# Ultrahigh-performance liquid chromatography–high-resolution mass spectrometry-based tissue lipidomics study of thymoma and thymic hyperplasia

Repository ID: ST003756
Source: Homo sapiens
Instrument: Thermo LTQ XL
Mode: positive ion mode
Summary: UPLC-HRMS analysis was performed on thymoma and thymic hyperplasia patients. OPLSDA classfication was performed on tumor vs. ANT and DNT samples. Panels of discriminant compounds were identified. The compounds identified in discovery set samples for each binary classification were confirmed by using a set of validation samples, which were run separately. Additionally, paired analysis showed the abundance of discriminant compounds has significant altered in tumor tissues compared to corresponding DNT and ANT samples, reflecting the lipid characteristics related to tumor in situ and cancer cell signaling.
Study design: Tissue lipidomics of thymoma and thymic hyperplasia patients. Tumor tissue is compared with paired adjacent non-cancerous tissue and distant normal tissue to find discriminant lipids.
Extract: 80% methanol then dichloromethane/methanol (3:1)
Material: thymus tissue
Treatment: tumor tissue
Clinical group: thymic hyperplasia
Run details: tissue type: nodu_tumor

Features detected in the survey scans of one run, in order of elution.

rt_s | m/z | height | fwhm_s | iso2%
5 | 118.086 | 1.0e5 | 14 | -
11 | 167.013 | 1.4e5 | 15 | -
12 | 151.035 | 1.5e4 | 12 | -
13 | 121.122 | 8.6e4 | 14 | -
18 | 171.149 | 7.3e4 | 21 | -
19 | 358.368 | 2.9e4 | 24 | -
24 | 228.196 | 3.5e4 | 24 | -
25 | 767.688 | 3.7e4 | 5 | -
25 | 412.379 | 1.4e4 | 8 | -
25 | 121.122 | 1.4e5 | 8 | -
25 | 382.332 | 2.5e4 | 5 | -
28 | 160.133 | 7.8e4 | 3 | -
28 | 218.139 | 6.1e4 | 4 | -
28 | 232.155 | 5.8e4 | 4 | -
28 | 269.088 | 5.3e4 | 3 | -
28 | 432.279 | 3.5e4 | 5 | -
28 | 162.109 | 3.5e4 | 7 | -
28 | 128.018 | 3.4e4 | 10 | -
28 | 388.254 | 3.1e4 | 5 | -
29 | 169.059 | 8.9e4 | 6 | -
29 | 349.183 | 8.0e4 | 4 | -
29 | 437.235 | 4.9e4 | 4 | -
29 | 415.167 | 4.3e4 | 8 | -
29 | 261.131 | 4.1e4 | 7 | -
29 | 393.208 | 3.8e4 | 3 | -
29 | 291.070 | 3.3e4 | 4 | -
29 | 629.312 | 3.1e4 | 6 | -
29 | 481.261 | 3.1e4 | 4 | -
29 | 338.328 | 2.6e4 | 9 | -
29 | 120.102 | 2.5e4 | 11 | -
29 | 246.171 | 2.5e4 | 9 | -
29 | 258.112 | 1.9e4 | 7 | -
29 | 129.066 | 1.9e4 | 6 | -
29 | 284.099 | 1.7e4 | 8 | -
30 | 541.260 | 8.5e4 | 7 | -
30 | 198.082 | 8.2e4 | 3 | -
30 | 110.027 | 7.4e4 | 5 | -
30 | 243.919 | 6.3e4 | 6 | -
30 | 305.157 | 5.3e4 | 5 | -
30 | 332.956 | 5.1e4 | 3 | -
30 | 258.110 | 3.1e4 | 15 | -
30 | 181.010 | 3.0e4 | 6 | -
30 | 172.095 | 2.4e4 | 5 | -
30 | 317.850 | 2.1e4 | 5 | -
30 | 154.059 | 2.0e4 | 4 | -
30 | 300.202 | 1.9e4 | 7 | -
30 | 104.416 | 1.5e4 | 5 | -
31 | 140.068 | 1.2e5 | 5 | -
31 | 192.024 | 7.1e4 | 10 | -
31 | 365.163 | 5.6e4 | 7 | -
31 | 259.893 | 5.6e4 | 4 | -
31 | 348.930 | 3.5e4 | 6 | -
31 | 966.246 | 2.9e4 | 8 | -
31 | 311.040 | 2.9e4 | 4 | -
31 | 257.116 | 2.8e4 | 7 | -
31 | 197.101 | 2.7e4 | 9 | -
31 | 191.040 | 2.6e4 | 8 | -
31 | 170.854 | 2.5e4 | 6 | -
31 | 164.909 | 2.5e4 | 4 | -
31 | 344.228 | 2.3e4 | 12 | -
31 | 116.891 | 2.3e4 | 5 | -
31 | 154.881 | 2.0e4 | 4 | -
31 | 327.880 | 1.9e4 | 8 | -
32 | 135.003 | 1.3e5 | 5 | -
32 | 307.044 | 8.1e4 | 7 | -
32 | 185.032 | 6.2e4 | 7 | -
32 | 205.097 | 5.7e4 | 11 | -
32 | 207.207 | 5.6e4 | 4 | -
32 | 585.286 | 5.6e4 | 6 | -
32 | 253.947 | 4.6e4 | 8 | -
32 | 313.168 | 4.5e4 | 7 | -
32 | 136.048 | 4.0e4 | 6 | -
32 | 158.964 | 3.9e4 | 8 | -
32 | 212.957 | 3.7e4 | 7 | -
32 | 245.954 | 3.5e4 | 10 | -
32 | 180.883 | 3.3e4 | 7 | -
32 | 269.090 | 3.1e4 | 12 | -
32 | 242.925 | 3.0e4 | 5 | -
32 | 265.957 | 2.9e4 | 5 | -
32 | 326.886 | 2.5e4 | 3 | -
32 | 337.910 | 2.4e4 | 4 | -
32 | 241.564 | 2.4e4 | 7 | -
32 | 254.816 | 2.4e4 | 7 | -
32 | 238.842 | 2.1e4 | 4 | -
32 | 198.165 | 1.8e4 | 5 | -
32 | 113.776 | 1.7e4 | 3 | -
32 | 192.999 | 1.6e4 | 7 | -
32 | 792.327 | 1.5e4 | 22 | -
33 | 200.068 | 1.5e5 | 4 | -
33 | 277.105 | 1.4e5 | 6 | -
33 | 124.922 | 1.2e5 | 7 | -
33 | 283.742 | 1.1e5 | 22 | -
33 | 258.900 | 7.7e4 | 10 | -
33 | 269.921 | 6.2e4 | 5 | -
33 | 184.094 | 6.0e4 | 5 | -
33 | 207.015 | 5.9e4 | 7 | -
33 | 274.873 | 5.8e4 | 6 | -
33 | 264.845 | 5.6e4 | 8 | -
33 | 248.872 | 5.4e4 | 6 | -
33 | 108.948 | 4.8e4 | 5 | -
33 | 422.308 | 4.2e4 | 7 | -
33 | 258.160 | 3.8e4 | 7 | -
33 | 319.887 | 3.6e4 | 7 | -
33 | 799.825 | 3.5e4 | 16 | -
33 | 370.968 | 3.2e4 | 7 | -
33 | 281.931 | 3.1e4 | 10 | -
33 | 232.896 | 3.0e4 | 8 | -
33 | 229.980 | 2.9e4 | 7 | -
33 | 217.166 | 2.8e4 | 12 | -
33 | 176.066 | 2.6e4 | 4 | -
33 | 290.848 | 2.4e4 | 10 | -
33 | 268.141 | 2.3e4 | 6 | -
33 | 187.958 | 2.3e4 | 5 | -
33 | 209.092 | 2.2e4 | 9 | -
33 | 261.891 | 2.0e4 | 4 | -
33 | 196.858 | 2.0e4 | 6 | -
33 | 315.512 | 1.7e4 | 4 | -
33 | 133.061 | 1.2e5 | 15 | -
33 | 137.071 | 1.1e5 | 10 | -
33 | 206.886 | 9.7e4 | 7 | -
33 | 196.984 | 7.3e4 | 7 | -
33 | 146.118 | 6.2e4 | 8 | -
33 | 192.040 | 5.6e4 | 6 | -
33 | 542.213 | 4.9e4 | 6 | -
33 | 244.146 | 4.2e4 | 10 | -
33 | 154.072 | 4.2e4 | 11 | -
33 | 429.445 | 3.9e4 | 7 | -
33 | 226.024 | 3.8e4 | 5 | -
33 | 170.033 | 3.5e4 | 7 | -
33 | 222.989 | 3.4e4 | 7 | -
33 | 241.999 | 3.3e4 | 6 | -
33 | 242.079 | 3.3e4 | 4 | -
33 | 303.913 | 3.0e4 | 6 | -
33 | 354.994 | 3.0e4 | 8 | -
33 | 290.212 | 3.0e4 | 7 | -
33 | 266.843 | 2.6e4 | 5 | -
33 | 209.996 | 2.2e4 | 5 | -
34 | 570.245 | 8.2e4 | 3 | -
34 | 166.951 | 8.1e4 | 8 | -
34 | 160.134 | 5.0e4 | 10 | -
34 | 262.238 | 4.0e4 | 11 | -
34 | 287.244 | 2.7e4 | 10 | -
34 | 224.105 | 2.6e4 | 4 | -
34 | 165.988 | 2.5e4 | 9 | -
34 | 192.910 | 2.4e4 | 7 | -
34 | 502.242 | 2.3e4 | 8 | -
34 | 166.082 | 1.4e4 | 10 | -
35 | 218.212 | 1.1e5 | 8 | -
35 | 244.145 | 6.5e4 | 9 | -
35 | 154.073 | 5.9e4 | 9 | -
35 | 259.894 | 3.7e4 | 5 | -
35 | 566.225 | 3.7e4 | 4 | -
35 | 434.249 | 3.6e4 | 5 | -
35 | 532.287 | 2.7e4 | 6 | -
35 | 180.004 | 2.6e4 | 5 | -
35 | 209.093 | 2.3e4 | 10 | -
36 | 290.270 | 1.0e5 | 9 | -
36 | 223.973 | 9.8e4 | 9 | -
36 | 199.957 | 6.8e4 | 15 | -
36 | 273.494 | 4.2e4 | 6 | -
36 | 682.436 | 3.4e4 | 5 | -
36 | 453.140 | 3.3e4 | 4 | -
36 | 213.075 | 3.2e4 | 9 | -
36 | 498.264 | 2.8e4 | 4 | -
36 | 504.258 | 2.7e4 | 6 | -
37 | 130.050 | 1.4e5 | 12 | -
37 | 391.353 | 1.4e5 | 7 | -
37 | 312.230 | 1.3e5 | 5 | -
37 | 318.291 | 8.2e4 | 7 | -
37 | 710.471 | 7.0e4 | 5 | -
37 | 425.154 | 5.5e4 | 5 | -
37 | 682.426 | 5.0e4 | 6 | -
37 | 530.273 | 4.0e4 | 7 | -
37 | 551.273 | 3.7e4 | 9 | -
37 | 841.361 | 3.6e4 | 6 | -
37 | 846.441 | 3.3e4 | 7 | -
37 | 694.147 | 3.3e4 | 7 | -
37 | 618.326 | 3.1e4 | 10 | -
37 | 193.983 | 2.9e4 | 6 | -
37 | 113.293 | 2.9e4 | 7 | -
37 | 352.224 | 2.7e4 | 8 | -
37 | 230.176 | 2.2e4 | 4 | -
37 | 540.226 | 1.8e4 | 6 | -
37 | 726.450 | 1.6e4 | 4 | -
37 | 178.059 | 1.4e4 | 6 | -
38 | 198.085 | 9.2e4 | 19 | -
38 | 770.472 | 8.9e4 | 5 | -
38 | 694.135 | 5.3e4 | 11 | -
38 | 742.426 | 4.8e4 | 5 | -
38 | 444.307 | 4.6e4 | 6 | -
38 | 546.304 | 3.8e4 | 7 | -
38 | 406.352 | 3.7e4 | 8 | -
38 | 476.262 | 3.7e4 | 7 | -
38 | 966.255 | 3.1e4 | 18 | -
38 | 213.076 | 2.7e4 | 10 | -
38 | 726.433 | 2.6e4 | 4 | -
38 | 454.155 | 2.6e4 | 5 | -
38 | 618.404 | 2.4e4 | 20 | -
38 | 589.205 | 2.3e4 | 7 | -
38 | 102.055 | 2.3e4 | 17 | -
38 | 198.003 | 2.1e4 | 16 | -
39 | 710.458 | 1.2e5 | 6 | -
39 | 660.445 | 7.2e4 | 4 | -
39 | 199.960 | 6.4e4 | 6 | -
39 | 400.288 | 4.7e4 | 7 | -
39 | 230.252 | 3.5e4 | 8 | -
39 | 846.451 | 3.5e4 | 6 | -
39 | 576.315 | 3.4e4 | 6 | -
39 | 742.440 | 3.1e4 | 4 | -
39 | 199.963 | 2.8e4 | 15 | -
39 | 350.210 | 2.1e4 | 8 | -
39 | 241.566 | 2.0e4 | 18 | -
40 | 198.082 | 9.4e4 | 5 | -
40 | 616.418 | 5.6e4 | 7 | -
40 | 498.258 | 4.7e4 | 14 | -
40 | 477.281 | 3.5e4 | 7 | -
40 | 562.264 | 3.3e4 | 5 | -
40 | 572.394 | 2.5e4 | 4 | -
40 | 347.326 | 2.1e4 | 8 | -
40 | 669.086 | 2.1e4 | 10 | -
40 | 565.334 | 2.1e4 | 6 | -
40 | 435.224 | 1.8e4 | 8 | -
40 | 275.599 | 1.7e4 | 4 | -
40 | 277.281 | 1.7e4 | 4 | -
40 | 412.326 | 1.5e4 | 5 | -
40 | 274.292 | 1.4e5 | 7 | -
40 | 318.310 | 1.3e5 | 4 | -
40 | 318.309 | 1.2e5 | 5 | -
40 | 275.270 | 1.1e5 | 7 | -
40 | 600.424 | 9.1e4 | 6 | -
40 | 460.268 | 8.8e4 | 10 | -
40 | 432.248 | 7.1e4 | 3 | -
40 | 540.305 | 6.3e4 | 11 | -
40 | 433.252 | 4.7e4 | 7 | -
40 | 275.288 | 4.3e4 | 7 | -
40 | 314.269 | 3.1e4 | 10 | -
40 | 397.269 | 2.9e4 | 8 | -
40 | 521.306 | 2.8e4 | 9 | -
40 | 315.513 | 2.0e4 | 3 | -
40 | 134.027 | 1.9e4 | 17 | -
40 | 198.164 | 1.7e4 | 7 | -
41 | 288.290 | 1.1e5 | 6 | -
41 | 246.153 | 6.2e4 | 8 | -
41 | 600.433 | 3.0e4 | 7 | -
41 | 389.229 | 2.6e4 | 5 | -
41 | 332.198 | 2.3e4 | 10 | -
41 | 213.233 | 2.1e4 | 5 | -
42 | 668.073 | 1.4e5 | 7 | 12
42 | 274.303 | 5.5e4 | 5 | -
42 | 385.269 | 4.9e4 | 6 | -
42 | 345.204 | 4.9e4 | 5 | -
42 | 750.433 | 4.3e4 | 9 | -
42 | 384.287 | 2.9e4 | 4 | -
42 | 274.338 | 2.8e4 | 5 | -
42 | 428.312 | 2.3e4 | 4 | -
43 | 278.248 | 1.1e5 | 6 | -
43 | 256.264 | 8.3e4 | 5 | -
43 | 294.243 | 4.0e4 | 9 | -
43 | 302.298 | 3.9e4 | 5 | -
43 | 341.244 | 3.7e4 | 7 | -
43 | 324.275 | 3.7e4 | 7 | -
43 | 435.155 | 3.2e4 | 7 | -
43 | 729.416 | 3.0e4 | 5 | -
44 | 188.176 | 1.2e5 | 11 | -
44 | 641.365 | 9.5e4 | 6 | -
44 | 685.391 | 6.1e4 | 5 | -
44 | 260.169 | 4.5e4 | 6 | -
44 | 263.222 | 3.4e4 | 5 | -
44 | 748.416 | 3.0e4 | 7 | -
44 | 525.497 | 2.4e4 | 8 | -
44 | 708.487 | 2.3e4 | 7 | -
44 | 569.523 | 2.2e4 | 6 | -
44 | 397.201 | 1.8e4 | 6 | -
45 | 620.435 | 9.4e4 | 5 | -
45 | 320.256 | 7.9e4 | 11 | -
45 | 149.064 | 6.8e4 | 13 | -
45 | 318.241 | 6.1e4 | 7 | -
45 | 919.537 | 4.8e4 | 6 | -
45 | 664.462 | 4.7e4 | 7 | -
45 | 831.501 | 4.0e4 | 7 | -
45 | 258.280 | 3.7e4 | 7 | -
45 | 440.335 | 3.7e4 | 6 | -
45 | 898.623 | 3.6e4 | 6 | -
45 | 328.357 | 3.1e4 | 5 | -
45 | 493.312 | 2.9e4 | 4 | -
45 | 750.443 | 2.6e4 | 6 | -
45 | 432.419 | 2.6e4 | 5 | -
45 | 963.562 | 2.4e4 | 4 | -
45 | 274.186 | 2.3e4 | 5 | -
45 | 616.463 | 2.0e4 | 4 | -
45 | 527.513 | 2.0e4 | 8 | -
45 | 376.320 | 1.9e4 | 5 | -
45 | 236.222 | 1.8e4 | 4 | -
45 | 502.347 | 1.7e4 | 4 | -
46 | 576.410 | 1.5e5 | 6 | -
46 | 831.486 | 1.1e5 | 6 | -
46 | 875.510 | 7.3e4 | 5 | -
46 | 314.342 | 5.5e4 | 6 | -
46 | 297.290 | 3.5e4 | 7 | -
46 | 449.286 | 3.5e4 | 6 | -
46 | 480.334 | 3.2e4 | 5 | -
46 | 308.198 | 2.3e4 | 6 | -
46 | 942.634 | 2.3e4 | 5 | -
46 | 621.302 | 2.2e4 | 7 | -
46 | 301.142 | 2.0e4 | 4 | -
46 | 466.352 | 1.8e4 | 4 | -
46 | 574.312 | 1.8e4 | 7 | -
46 | 593.364 | 1.6e4 | 4 | -
46 | 332.331 | 1.4e4 | 4 | -
47 | 854.581 | 1.0e5 | 5 | -
47 | 316.321 | 5.4e4 | 7 | -
47 | 405.260 | 5.2e4 | 6 | -
47 | 898.608 | 4.9e4 | 6 | -
47 | 484.383 | 3.7e4 | 4 | -
47 | 270.244 | 3.4e4 | 7 | -
47 | 526.312 | 3.3e4 | 7 | -
47 | 461.286 | 2.8e4 | 6 | -
47 | 505.312 | 2.7e4 | 8 | -
47 | 506.253 | 2.6e4 | 6 | -
47 | 392.315 | 2.4e4 | 7 | -
47 | 205.086 | 2.1e4 | 4 | -
47 | 549.338 | 2.1e4 | 5 | -
47 | 528.409 | 2.0e4 | 6 | -
47 | 398.362 | 1.9e4 | 4 | -
47 | 799.814 | 1.9e4 | 13 | -
47 | 458.322 | 1.4e4 | 4 | -
47 | 407.338 | 1.2e5 | 6 | -
47 | 368.425 | 1.1e5 | 5 | -
47 | 568.339 | 6.6e4 | 7 | -
47 | 448.348 | 2.8e4 | 5 | -
47 | 417.261 | 2.3e4 | 5 | -
47 | 422.325 | 2.3e4 | 6 | -
47 | 428.336 | 2.2e4 | 8 | -
47 | 566.487 | 2.0e4 | 5 | -
47 | 383.279 | 1.6e4 | 4 | -
48 | 354.337 | 5.7e4 | 7 | -
48 | 284.295 | 5.1e4 | 6 | -
48 | 341.316 | 5.1e4 | 6 | -
48 | 582.294 | 4.5e4 | 7 | -
48 | 396.331 | 4.0e4 | 5 | -
48 | 440.357 | 3.6e4 | 7 | -
48 | 384.311 | 2.4e4 | 5 | -
48 | 542.321 | 2.1e4 | 9 | -
48 | 366.336 | 1.9e4 | 6 | -
48 | 113.084 | 1.8e4 | 13 | -
49 | 418.389 | 1.3e5 | 6 | -
49 | 343.332 | 1.1e5 | 5 | -
49 | 409.353 | 9.2e4 | 6 | -
49 | 494.323 | 8.3e4 | 6 | -
49 | 364.261 | 6.6e4 | 6 | -
49 | 558.295 | 6.5e4 | 6 | -
49 | 308.295 | 6.4e4 | 7 | -
49 | 352.306 | 4.6e4 | 5 | -
49 | 329.210 | 3.7e4 | 6 | -
49 | 495.426 | 3.7e4 | 8 | -
49 | 530.287 | 3.6e4 | 4 | -
49 | 562.422 | 2.5e4 | 5 | -
49 | 469.326 | 2.5e4 | 9 | -
49 | 540.408 | 2.3e4 | 5 | -
49 | 562.319 | 2.3e4 | 5 | -
49 | 177.034 | 2.3e4 | 12 | -
49 | 436.188 | 2.1e4 | 5 | -
49 | 386.327 | 2.0e4 | 7 | -
49 | 584.435 | 1.9e4 | 5 | -
49 | 361.235 | 1.8e4 | 4 | -
50 | 523.302 | 1.2e5 | 5 | -
50 | 570.354 | 9.2e4 | 6 | -
50 | 398.232 | 8.9e4 | 5 | -
50 | 468.367 | 8.2e4 | 5 | -
50 | 450.357 | 8.1e4 | 7 | -
50 | 284.332 | 8.1e4 | 6 | -
50 | 479.276 | 7.7e4 | 4 | -
50 | 276.233 | 4.3e4 | 6 | -
50 | 625.415 | 4.3e4 | 4 | -
50 | 199.954 | 3.6e4 | 6 | -
50 | 518.398 | 3.1e4 | 4 | -
50 | 282.279 | 3.1e4 | 13 | -
50 | 482.324 | 2.7e4 | 5 | -
50 | 362.245 | 2.6e4 | 6 | -
50 | 576.331 | 2.5e4 | 7 | -
50 | 495.235 | 2.4e4 | 6 | -
50 | 597.555 | 2.2e4 | 4 | -
50 | 247.227 | 2.1e4 | 4 | -
50 | 930.707 | 2.0e4 | 5 | -
50 | 659.479 | 1.9e4 | 7 | -
50 | 526.323 | 1.9e4 | 7 | -
50 | 454.373 | 1.8e4 | 5 | -
50 | 703.505 | 1.8e4 | 9 | -
50 | 616.345 | 1.5e4 | 6 | -
51 | 414.321 | 1.3e5 | 5 | -
51 | 478.292 | 1.2e5 | 6 | -
51 | 444.403 | 7.6e4 | 4 | -
51 | 528.307 | 6.9e4 | 7 | -
51 | 324.290 | 6.2e4 | 9 | -
51 | 264.066 | 4.8e4 | 19 | -
51 | 457.280 | 3.9e4 | 7 | -
51 | 264.254 | 3.7e4 | 5 | -
51 | 634.372 | 3.6e4 | 4 | -
51 | 496.381 | 3.3e4 | 10 | -
51 | 569.229 | 2.7e4 | 9 | -
